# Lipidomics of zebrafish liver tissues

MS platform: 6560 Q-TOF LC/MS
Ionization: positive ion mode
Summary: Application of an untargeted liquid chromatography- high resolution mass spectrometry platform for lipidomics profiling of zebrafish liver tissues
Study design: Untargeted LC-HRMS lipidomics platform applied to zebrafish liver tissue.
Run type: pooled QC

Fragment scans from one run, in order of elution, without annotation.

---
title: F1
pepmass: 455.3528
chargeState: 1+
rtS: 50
masses: [455.3508, 437.3383, 193.1403, 282.9720, 436.3320]
heights: [100, 20, 8, 7, 3]

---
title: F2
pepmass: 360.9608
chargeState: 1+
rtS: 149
masses: [91.0539, 268.3015, 91.0845]
heights: [100, 39, 6]

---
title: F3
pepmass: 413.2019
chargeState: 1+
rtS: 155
masses: [158.1519, 392.8493, 151.1077]
heights: [100, 57, 55]

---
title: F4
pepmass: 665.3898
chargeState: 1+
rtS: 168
masses: [665.3857, 89.0610, 614.0874, 178.1145, 119.0851, 330.2495]
heights: [100, 19, 15, 14, 11, 9]

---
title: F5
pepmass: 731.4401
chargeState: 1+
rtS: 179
masses: [731.4349, 87.0448, 115.0721, 165.0904, 471.0763, 171.1261, 690.3207, 714.3570, 671.2665]
heights: [100, 37, 20, 17, 14, 14, 12, 10, 5]

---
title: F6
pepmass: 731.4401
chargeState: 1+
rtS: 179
masses: [731.4304, 383.2348, 117.0910, 715.5156, 453.1995, 482.3216]
heights: [100, 11, 9, 7, 5, 3]

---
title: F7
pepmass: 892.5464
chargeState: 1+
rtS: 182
masses: [892.5394, 500.1550, 856.4536, 265.1644, 876.5119, 355.2062]
heights: [100, 14, 9, 8, 7, 4]

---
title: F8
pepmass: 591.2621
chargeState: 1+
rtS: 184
masses: [591.2577, 493.3140, 399.3036, 495.3964]
heights: [100, 7, 5, 3]

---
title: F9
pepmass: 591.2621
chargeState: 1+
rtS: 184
masses: [591.2540, 118.0870, 495.3835, 447.2417, 583.3633, 512.4144, 72.0883, 492.2690, 105.0702]
heights: [100, 16, 16, 13, 13, 12, 11, 8, 5]

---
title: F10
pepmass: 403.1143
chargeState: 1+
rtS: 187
masses: [403.1118, 169.0994, 331.2039, 157.0133, 321.2532]
heights: [100, 27, 24, 11, 4]

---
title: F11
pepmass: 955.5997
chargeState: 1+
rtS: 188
masses: [955.5966, 140.0765, 309.2698, 452.3508, 97.0987]
heights: [100, 29, 21, 13, 7]

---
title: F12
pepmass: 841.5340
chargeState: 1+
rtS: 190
masses: [841.5260, 80.5116, 403.1049, 117.0557, 80.5550]
heights: [100, 22, 15, 4, 3]

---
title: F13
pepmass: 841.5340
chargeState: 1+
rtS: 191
masses: [841.5323, 392.2342, 792.4470, 694.4725, 781.0419]
heights: [100, 10, 9, 7, 6]

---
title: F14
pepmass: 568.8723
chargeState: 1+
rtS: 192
masses: [184.0727, 185.0771, 469.2489, 89.0598, 60.0802, 223.1497, 487.2126, 469.7551, 508.3039, 258.1140, 387.1408, 551.3248, 354.2233, 560.3556, 371.2260, 105.0665, 177.1097, 71.0861, 309.1874, 560.8574, 86.0965, 324.2888]
heights: [100, 11, 10, 5, 4, 4, 3, 3, 3, 2, 2, 2, 2, 2, 2, 2, 2, 2, 1, 1, 1, 1]

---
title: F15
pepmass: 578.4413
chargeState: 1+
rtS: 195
masses: [117.0877, 227.1452, 87.0442, 233.1714, 496.1456, 309.0468, 507.4181, 569.9269, 305.2469, 570.4216, 533.3647, 175.1318, 561.3918]
heights: [100, 86, 49, 47, 39, 34, 32, 31, 31, 28, 27, 24, 21]

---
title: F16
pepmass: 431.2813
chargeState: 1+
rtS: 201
masses: [431.2776, 175.1129, 395.2935]
heights: [100, 20, 16]

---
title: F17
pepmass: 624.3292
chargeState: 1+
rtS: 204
masses: [542.3207, 89.0578, 104.1055, 461.2009, 564.3004, 462.2122, 300.1996, 397.2710, 624.3251, 190.1166, 87.0463, 543.3216, 394.3451, 315.2864, 397.1447, 459.1698, 240.9793, 483.2446]
heights: [100, 32, 30, 21, 19, 17, 17, 14, 14, 8, 8, 7, 7, 7, 6, 6, 5, 2]

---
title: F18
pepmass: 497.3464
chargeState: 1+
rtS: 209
masses: [184.0734, 497.3431, 479.3301, 185.0766, 481.3294, 480.3975, 199.1322, 282.9146, 186.0763]
heights: [100, 40, 28, 19, 11, 8, 8, 5, 4]

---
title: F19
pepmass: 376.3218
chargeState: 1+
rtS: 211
masses: [71.0872, 376.3189, 135.1170, 143.0829, 146.0730, 284.2906, 85.0979, 148.1181, 91.0527, 161.0949, 82.0747, 181.0967]
heights: [100, 96, 64, 52, 37, 34, 30, 26, 26, 23, 21, 17]

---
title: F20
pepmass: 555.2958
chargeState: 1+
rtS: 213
masses: [555.2905, 497.3444, 155.0721, 275.0938, 248.1619, 177.1124, 479.2178, 453.1756]
heights: [100, 32, 24, 12, 12, 11, 7, 5]

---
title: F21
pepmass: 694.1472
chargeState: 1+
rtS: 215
masses: [694.1414, 150.0591, 305.2547, 506.0598, 73.0635, 637.3074, 309.2800, 174.1337, 365.2081]
heights: [100, 32, 14, 13, 11, 6, 4, 4, 4]

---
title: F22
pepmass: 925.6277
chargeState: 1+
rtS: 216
masses: [925.6162, 459.2439, 97.1012, 763.4824, 736.3857, 496.3371]
heights: [100, 25, 20, 13, 9, 8]

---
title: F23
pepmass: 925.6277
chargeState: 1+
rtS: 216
masses: [925.6226, 676.3959, 855.5458]
heights: [100, 25, 6]

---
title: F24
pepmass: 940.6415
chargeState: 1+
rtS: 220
masses: [454.2917, 487.3492, 940.6362, 346.3364, 488.3558, 554.3916, 446.3224, 519.2737, 455.3001, 837.3463]
heights: [100, 36, 36, 22, 19, 13, 11, 10, 9, 4]

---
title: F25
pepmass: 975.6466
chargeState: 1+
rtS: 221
masses: [522.3546, 471.3430, 347.3436, 812.2089, 184.0758, 104.1041, 488.3501, 129.1009, 469.3356, 490.3658, 487.3465, 504.8835]
heights: [100, 23, 13, 12, 12, 11, 10, 10, 8, 6, 6, 4]

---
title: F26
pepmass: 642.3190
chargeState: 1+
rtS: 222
masses: [104.1066, 583.2999, 486.2583, 501.2429, 560.3075, 539.2060, 561.3198, 379.2435, 502.2400, 625.3052]
heights: [100, 30, 21, 13, 11, 11, 9, 6, 6, 5]

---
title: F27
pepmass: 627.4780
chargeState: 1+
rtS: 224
masses: [104.1078, 439.1748, 115.0752, 415.2561, 87.0453, 364.2603, 627.4703, 175.1315, 329.3075, 483.3740, 529.9691, 99.0795, 545.3416, 355.2332, 569.2653]
heights: [100, 46, 37, 36, 32, 29, 29, 28, 27, 27, 23, 22, 20, 18, 16]

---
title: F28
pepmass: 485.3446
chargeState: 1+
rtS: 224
masses: [345.3279, 344.3258, 346.3346, 314.3335, 62.0599, 97.0995, 173.0208, 157.1874, 71.0882, 271.2906, 90.0605, 237.1823, 403.9317]
heights: [100, 16, 14, 11, 11, 6, 6, 4, 3, 3, 2, 2, 2]

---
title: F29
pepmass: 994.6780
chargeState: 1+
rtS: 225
masses: [509.3333, 510.3408, 508.3288, 466.3130, 491.9805, 368.3149, 448.2852]
heights: [100, 17, 16, 10, 5, 4, 2]

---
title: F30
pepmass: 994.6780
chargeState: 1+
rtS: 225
masses: [509.3334, 159.0999, 508.3283, 510.5568, 861.5376, 934.3735, 510.3586, 994.6631, 89.0571]
heights: [100, 34, 21, 10, 7, 7, 6, 6, 5]

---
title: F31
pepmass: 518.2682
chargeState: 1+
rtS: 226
masses: [459.2509, 104.1074, 199.0459]
heights: [100, 94, 32]

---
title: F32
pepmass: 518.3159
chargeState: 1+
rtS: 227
masses: [518.3206, 104.1058, 459.2511, 457.2038, 87.0455, 475.2236, 185.2113, 362.2978]
heights: [100, 43, 27, 15, 13, 8, 3, 3]

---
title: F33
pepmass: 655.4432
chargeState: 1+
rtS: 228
masses: [655.4351, 115.0726, 134.1161, 184.0738, 574.3296, 282.3135]
heights: [100, 36, 18, 14, 12, 9]

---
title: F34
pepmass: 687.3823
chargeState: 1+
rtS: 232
masses: [629.3244, 363.1676, 347.1949, 86.0954, 523.1215, 184.0692, 628.3669, 505.3230, 326.1750, 162.9559, 630.6520]
heights: [100, 47, 38, 32, 20, 11, 9, 7, 7, 7, 5]

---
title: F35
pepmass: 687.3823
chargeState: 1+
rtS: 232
masses: [629.3217, 687.3800, 363.1661, 363.2458, 298.3451, 301.2758, 176.1552, 671.4926, 366.2516, 365.1278, 387.1420, 371.2235]
heights: [100, 59, 50, 36, 21, 13, 12, 10, 10, 9, 6, 6]

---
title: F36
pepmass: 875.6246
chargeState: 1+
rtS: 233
masses: [184.0734, 175.1330, 307.2636, 89.0580, 875.6226, 551.2852, 226.1440, 560.3158, 817.4329, 112.8932, 821.4239]
heights: [100, 53, 32, 25, 23, 21, 17, 17, 16, 14, 3]

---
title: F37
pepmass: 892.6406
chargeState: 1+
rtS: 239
masses: [892.6323, 199.1335, 686.4722, 820.5140, 833.4442, 770.3224]
heights: [100, 11, 8, 8, 6, 5]

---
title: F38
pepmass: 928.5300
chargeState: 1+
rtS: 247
masses: [104.1066, 562.3264, 563.3295, 283.2627, 745.5214, 498.3167, 547.3630, 503.2456, 652.1567, 804.5612, 493.2664, 727.4894, 910.5658]
heights: [100, 72, 26, 24, 18, 16, 15, 14, 12, 10, 10, 5, 2]

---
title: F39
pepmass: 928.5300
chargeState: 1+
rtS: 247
masses: [562.3279, 440.1381, 563.3238, 104.1061, 928.5272]
heights: [100, 25, 23, 23, 11]

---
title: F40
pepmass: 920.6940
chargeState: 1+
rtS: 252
masses: [920.6858, 177.1094, 133.0888, 758.4591, 885.5780, 313.3092, 892.4910, 89.0586]
heights: [100, 36, 34, 19, 16, 14, 10, 8]
